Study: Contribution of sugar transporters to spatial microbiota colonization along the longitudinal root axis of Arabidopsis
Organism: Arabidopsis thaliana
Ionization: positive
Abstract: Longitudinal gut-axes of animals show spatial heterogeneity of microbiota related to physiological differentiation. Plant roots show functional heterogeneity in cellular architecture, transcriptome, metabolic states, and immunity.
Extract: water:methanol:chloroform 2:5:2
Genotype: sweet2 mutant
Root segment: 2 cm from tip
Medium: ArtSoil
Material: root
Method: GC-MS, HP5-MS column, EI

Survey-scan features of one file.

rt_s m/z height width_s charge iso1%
716 205.1 1.5e4 2 1 21
722 239.0 3.0e4 1 1 21
723 342.1 4.1e4 1 1 31
731 73.1 7.8e4 2 1 11
731 246.1 2.5e5 2 1 23
731 128.1 4.8e4 2 - -
731 156.1 4.0e4 2 1 18
731 230.1 2.5e4 2 1 26
731 348.2 1.9e4 2 1 32
737 218.1 2.1e4 2 1 24
740 188.1 2.0e4 2 1 22
743 257.2 1.9e4 2 1 23
743 117.0 1.6e4 2 1 14
750 73.1 1.2e5 2 1 9
750 267.0 2.0e4 2 1 27
750 355.1 2.5e5 2 1 35
750 221.1 8.4e4 2 1 23
750 281.0 7.1e4 2 1 28
750 401.0 5.8e4 2 1 40
750 327.0 1.8e4 2 1 33
750 207.0 1.7e4 3 1 22
750 415.1 2.4e4 2 - -
760 73.1 9.8e4 2 - -
760 116.1 7.7e4 2 - -
760 231.1 7.4e4 2 1 23
760 141.1 3.9e4 2 1 17
760 132.1 3.9e4 2 - -
760 188.1 3.8e4 2 - -
760 218.1 1.7e4 2 1 24
760 131.0 1.6e4 2 - -
760 117.1 2.2e4 2 - -
769 103.0 1.8e4 2 1 12
769 217.1 1.9e4 2 1 25
771 173.1 5.4e4 2 1 16
771 156.1 3.6e4 2 - -
772 155.1 2.9e4 2 - -
774 268.1 1.9e4 2 1 28
774 199.1 3.0e4 1 1 19
775 73.1 4.7e4 3 - -
775 277.2 4.2e4 2 1 24
775 292.2 2.1e4 2 1 22
778 97.1 2.3e4 2 1 14
778 84.1 1.8e4 2 - -
782 73.1 5.1e4 2 - -
782 204.1 5.1e4 2 1 22
782 217.1 4.8e4 2 1 23
785 221.1 2.1e4 2 1 26
795 156.1 6.1e4 2 - -
795 131.0 2.2e4 2 - -
795 188.1 1.9e4 1 - -
795 190.1 1.7e4 2 - -
795 147.1 2.9e5 2 1 17
795 73.1 2.7e5 2 1 9
795 217.1 2.3e5 2 - -
795 227.1 1.8e5 1 1 24
795 203.1 1.4e5 1 - -
795 319.2 1.3e5 2 1 30
795 205.1 1.3e5 2 1 20
795 103.1 8.4e4 2 1 10
795 317.2 6.9e4 2 1 31
795 218.1 6.7e4 2 - -
795 204.1 6.6e4 2 - -
795 129.1 5.8e4 2 - -
795 189.1 5.1e4 2 - -
795 128.1 3.5e4 1 - -
795 117.0 3.5e4 2 1 12
795 155.1 3.2e4 2 - -
795 216.1 3.1e4 1 - -
795 133.0 2.9e4 2 - -
795 219.1 2.5e4 2 1 21
795 191.0 2.3e4 2 1 20
795 126.0 2.3e4 1 - -
795 277.1 2.0e4 2 1 30
795 243.1 2.0e4 2 - -
795 157.1 1.9e4 2 - -
795 344.2 1.8e4 1 - -
796 307.2 7.0e4 2 1 29
796 332.1 1.9e4 2 1 35
806 117.0 2.2e4 2 1 13
810 243.1 1.1e5 2 1 22
810 171.1 1.0e5 2 1 20
810 100.0 4.6e4 2 - -
810 186.1 4.3e4 2 1 22
810 341.1 1.6e4 2 1 31
811 333.1 2.4e4 2 1 37
811 292.1 2.3e4 2 1 31
811 217.1 4.2e4 2 - -
811 205.1 3.5e4 2 1 23
811 103.1 1.8e4 2 1 12
812 299.1 3.1e4 2 1 25
812 357.1 2.8e4 2 1 25
813 128.1 5.3e4 2 - -
814 156.1 6.9e5 2 1 15
814 155.1 2.9e5 2 - -
814 73.1 2.9e5 2 - -
814 245.1 2.2e5 2 1 23
814 147.1 1.8e5 5 1 19
814 75.0 9.7e4 3 1 9
814 203.1 9.3e4 2 - -
814 347.2 5.9e4 2 1 31
